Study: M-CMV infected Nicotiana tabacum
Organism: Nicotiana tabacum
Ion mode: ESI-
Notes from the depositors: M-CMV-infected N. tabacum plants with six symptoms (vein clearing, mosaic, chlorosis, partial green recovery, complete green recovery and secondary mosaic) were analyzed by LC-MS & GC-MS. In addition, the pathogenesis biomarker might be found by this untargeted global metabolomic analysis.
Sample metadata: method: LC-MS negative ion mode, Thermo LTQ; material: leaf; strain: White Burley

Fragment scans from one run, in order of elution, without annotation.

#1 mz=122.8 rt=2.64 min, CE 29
peak_mz,int %
58.8,3
59.7,2
78.0,2
86.9,1
90.9,1
94.0,1
95.0,2
96.0,1
102.9,2
103.8,6
104.9,3
122.8,100

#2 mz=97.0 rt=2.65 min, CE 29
peak_mz,int %
52.8,2
96.7,100

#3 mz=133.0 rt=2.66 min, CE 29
peak_mz,int %
86.9,1
87.9,1
101.0,1
105.0,1
114.0,1
114.9,2
115.9,1
119.0,1
132.8,100

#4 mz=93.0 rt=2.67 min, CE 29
peak_mz,int %
73.0,1
92.7,100

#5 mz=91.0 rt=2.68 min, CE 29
peak_mz,int %
89.9,21
90.8,100

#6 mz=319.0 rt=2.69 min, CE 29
peak_mz,int %
137.9,100
181.9,35
182.9,9
183.9,69
257.1,4
275.1,7
301.2,8

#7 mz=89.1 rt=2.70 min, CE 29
peak_mz,int %
74.0,100

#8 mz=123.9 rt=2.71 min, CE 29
peak_mz,int %
61.7,100
79.6,66
104.9,10
123.7,29

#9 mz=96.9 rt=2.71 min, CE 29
peak_mz,int %
52.8,3
96.7,100

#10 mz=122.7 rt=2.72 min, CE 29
peak_mz,int %
58.8,6
59.8,4
77.8,11
90.8,3
103.0,1
104.0,4
104.9,3
122.8,100

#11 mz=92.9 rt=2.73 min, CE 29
peak_mz,int %
91.9,12
92.8,100

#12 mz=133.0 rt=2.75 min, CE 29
peak_mz,int %
88.9,1
114.8,2
133.0,100

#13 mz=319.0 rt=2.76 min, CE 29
peak_mz,int %
137.8,100
182.0,36
183.2,9
184.0,71
257.0,6
275.0,9
301.0,6

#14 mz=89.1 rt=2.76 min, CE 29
peak_mz,int %
87.9,11
88.8,100

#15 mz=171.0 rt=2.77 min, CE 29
peak_mz,int %
124.9,4
126.8,13
128.0,1
140.9,1
151.8,3
153.0,15
153.9,11
156.9,1
170.9,100

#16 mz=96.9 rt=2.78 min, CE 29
peak_mz,int %
52.7,3
96.8,100

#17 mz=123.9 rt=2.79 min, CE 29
peak_mz,int %
61.7,100
79.6,76
104.8,7
123.9,23

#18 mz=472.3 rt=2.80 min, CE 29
peak_mz,int %
326.2,12
454.3,100

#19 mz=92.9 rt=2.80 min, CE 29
peak_mz,int %
91.8,9
92.8,100

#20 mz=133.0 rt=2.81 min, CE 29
peak_mz,int %
114.8,3
132.9,100

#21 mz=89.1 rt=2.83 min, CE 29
peak_mz,int %
87.9,17
88.8,100

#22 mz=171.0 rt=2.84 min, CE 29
peak_mz,int %
125.0,3
126.1,1
127.0,8
152.2,2
153.1,10
154.1,3
157.0,1
171.0,100

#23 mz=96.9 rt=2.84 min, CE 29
peak_mz,int %
52.7,3
96.7,100

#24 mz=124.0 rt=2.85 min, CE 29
peak_mz,int %
61.7,100
79.3,37
79.9,57
103.8,5
104.8,9
123.9,32

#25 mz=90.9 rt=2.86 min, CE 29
peak_mz,int %
89.9,18
90.8,100

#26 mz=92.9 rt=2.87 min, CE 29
peak_mz,int %
60.9,1
61.9,1
92.8,100

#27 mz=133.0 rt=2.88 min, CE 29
peak_mz,int %
88.9,1
114.9,2
132.9,100

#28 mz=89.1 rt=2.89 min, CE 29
peak_mz,int %
74.9,1
88.8,100

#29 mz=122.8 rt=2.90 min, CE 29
peak_mz,int %
58.9,1
59.8,3
77.8,3
85.9,1
95.1,1
104.9,3
122.9,100

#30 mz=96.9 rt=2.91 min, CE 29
peak_mz,int %
52.7,3
96.8,100

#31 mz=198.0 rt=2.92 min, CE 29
peak_mz,int %
180.9,100

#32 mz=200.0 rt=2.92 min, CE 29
peak_mz,int %
181.9,31
182.9,100

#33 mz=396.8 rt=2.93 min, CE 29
peak_mz,int %
197.9,100

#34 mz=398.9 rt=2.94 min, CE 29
peak_mz,int %
198.0,100
199.0,57
199.9,35

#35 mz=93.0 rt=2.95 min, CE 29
peak_mz,int %
60.9,1
76.0,1
92.8,100

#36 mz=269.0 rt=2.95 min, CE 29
peak_mz,int %
100.7,9
112.8,6
142.9,4
158.9,6
160.8,100

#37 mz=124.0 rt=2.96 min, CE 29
peak_mz,int %
61.7,100
79.6,76
104.9,6
123.9,34

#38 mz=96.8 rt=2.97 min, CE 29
peak_mz,int %
52.7,2
96.7,100

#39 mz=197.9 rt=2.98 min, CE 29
peak_mz,int %
180.9,100
182.0,5

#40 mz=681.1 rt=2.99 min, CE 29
peak_mz,int %
357.2,10
519.1,100

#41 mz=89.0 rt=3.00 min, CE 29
peak_mz,int %
70.9,1
88.8,100

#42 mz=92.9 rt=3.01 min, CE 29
peak_mz,int %
74.0,1
92.8,100

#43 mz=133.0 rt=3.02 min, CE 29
peak_mz,int %
114.9,3
132.9,100

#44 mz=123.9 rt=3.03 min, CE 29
peak_mz,int %
61.6,100
79.6,94
104.9,8
123.8,42

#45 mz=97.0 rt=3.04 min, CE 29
peak_mz,int %
52.7,3
96.7,100

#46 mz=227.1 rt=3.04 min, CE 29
peak_mz,int %
209.0,100

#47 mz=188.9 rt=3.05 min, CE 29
peak_mz,int %
144.8,100

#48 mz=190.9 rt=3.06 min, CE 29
peak_mz,int %
146.0,13
147.0,100

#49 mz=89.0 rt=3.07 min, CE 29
peak_mz,int %
87.7,15
88.7,100

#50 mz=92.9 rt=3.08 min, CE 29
peak_mz,int %
72.9,1
92.8,100

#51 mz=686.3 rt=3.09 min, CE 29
peak_mz,int %
654.3,100
655.4,24
